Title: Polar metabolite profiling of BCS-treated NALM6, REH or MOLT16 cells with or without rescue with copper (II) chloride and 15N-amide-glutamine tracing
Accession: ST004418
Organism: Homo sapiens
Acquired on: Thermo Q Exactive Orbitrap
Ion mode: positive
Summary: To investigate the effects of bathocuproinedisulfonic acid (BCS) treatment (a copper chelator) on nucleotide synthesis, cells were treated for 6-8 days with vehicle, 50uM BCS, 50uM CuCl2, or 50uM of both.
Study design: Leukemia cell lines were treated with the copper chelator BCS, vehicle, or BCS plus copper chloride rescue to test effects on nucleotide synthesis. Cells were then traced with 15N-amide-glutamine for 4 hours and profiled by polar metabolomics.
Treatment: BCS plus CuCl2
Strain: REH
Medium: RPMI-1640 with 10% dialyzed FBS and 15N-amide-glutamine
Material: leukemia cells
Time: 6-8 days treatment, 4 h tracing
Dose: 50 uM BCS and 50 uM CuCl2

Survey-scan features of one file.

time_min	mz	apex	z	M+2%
8.48	354.082	8.5e5	-	-
8.48	206.102	8.4e5	-	-
8.48	190.072	8.1e5	-	-
8.48	244.190	7.5e5	-	-
8.48	213.099	7.4e5	-	-
8.48	87.092	7.2e5	-	-
8.48	142.050	7.1e5	-	-
8.48	262.091	6.9e5	-	-
8.48	192.087	6.7e5	-	-
8.48	321.091	6.6e5	-	-
8.48	261.071	6.5e5	-	-
8.48	203.103	6.5e5	-	-
8.48	221.113	6.4e5	-	-
8.48	256.045	6.4e5	-	-
8.48	288.070	6.4e5	-	-
8.48	192.109	6.4e5	-	-
8.48	305.097	6.3e5	-	-
8.48	223.092	6.0e5	-	-
8.48	157.061	5.7e5	-	-
8.48	229.082	5.7e5	-	-
8.48	260.076	5.4e5	-	-
8.48	234.097	5.3e5	-	-
8.48	304.113	5.2e5	-	-
8.48	265.102	5.2e5	-	-
8.48	132.102	5.1e5	-	-
8.48	171.077	5.0e5	-	-
8.48	192.042	5.0e5	-	-
8.48	292.102	4.8e5	-	-
8.48	192.043	4.8e5	-	-
8.48	144.982	4.8e5	-	-
8.48	292.113	4.8e5	-	-
8.48	144.066	4.7e5	-	-
8.48	161.092	4.6e5	-	-
8.48	246.001	4.5e5	-	-
8.48	287.086	4.4e5	-	-
8.48	216.087	4.4e5	-	-
8.48	258.060	4.4e5	-	-
8.48	140.034	4.2e5	-	-
8.48	239.139	4.2e5	-	-
8.48	213.087	4.2e5	-	-
8.48	204.050	4.1e5	-	-
8.48	333.092	4.1e5	-	-
8.48	173.092	4.1e5	-	-
8.48	256.092	4.0e5	-	-
8.48	218.066	4.0e5	-	-
8.48	315.080	4.0e5	-	-
8.48	183.077	3.9e5	-	-
8.48	303.081	3.9e5	-	-
8.48	147.077	3.8e5	-	-
8.48	251.095	3.7e5	-	-
8.48	155.082	3.7e5	-	-
8.48	131.082	3.7e5	-	-
8.48	308.077	3.7e5	-	-
8.48	364.097	3.6e5	-	-
8.48	156.072	3.5e5	-	-
8.48	381.052	3.5e5	-	-
8.48	195.062	3.5e5	-	-
8.48	182.082	3.5e5	-	-
8.48	121.040	3.4e5	-	-
8.48	273.071	3.3e5	-	-
8.48	234.061	3.3e5	-	-
8.48	259.092	3.3e5	-	-
8.48	153.066	3.3e5	-	-
8.48	319.113	3.3e5	-	-
8.48	205.082	3.1e5	-	-
8.48	280.102	3.1e5	-	-
8.48	89.071	3.1e5	-	-
8.48	159.077	3.0e5	-	-
8.48	317.096	3.0e5	-	-
8.48	129.066	3.0e5	-	-
8.48	139.119	3.0e5	-	-
8.48	201.051	3.0e5	-	-
8.48	302.097	3.0e5	-	-
8.48	463.119	2.9e5	-	-
8.48	291.081	2.9e5	-	-
8.48	129.102	2.8e5	-	-
8.48	232.092	2.8e5	-	-
8.48	415.079	2.8e5	-	-
8.48	126.055	2.7e5	-	-
8.48	149.071	2.7e5	-	-
8.48	137.071	2.7e5	-	-
8.48	286.103	2.6e5	-	-
8.48	397.072	2.6e5	-	-
8.48	417.113	2.6e5	-	-
8.48	215.103	2.5e5	-	-
8.48	227.103	2.4e5	-	-
8.48	244.081	2.4e5	-	-
8.48	170.093	2.4e5	-	-
8.48	359.038	2.4e5	-	-
8.48	186.040	2.4e5	-	-
8.48	308.097	2.3e5	-	-
8.48	324.091	2.3e5	-	-
8.48	335.107	2.3e5	-	-
8.48	241.082	2.3e5	-	-
8.48	115.087	2.1e5	-	-
8.48	378.102	2.1e5	-	-
8.48	382.077	2.1e5	-	-
8.48	147.040	2.1e5	-	-
8.48	186.088	2.0e5	-	-
8.48	286.054	2.0e5	-	-
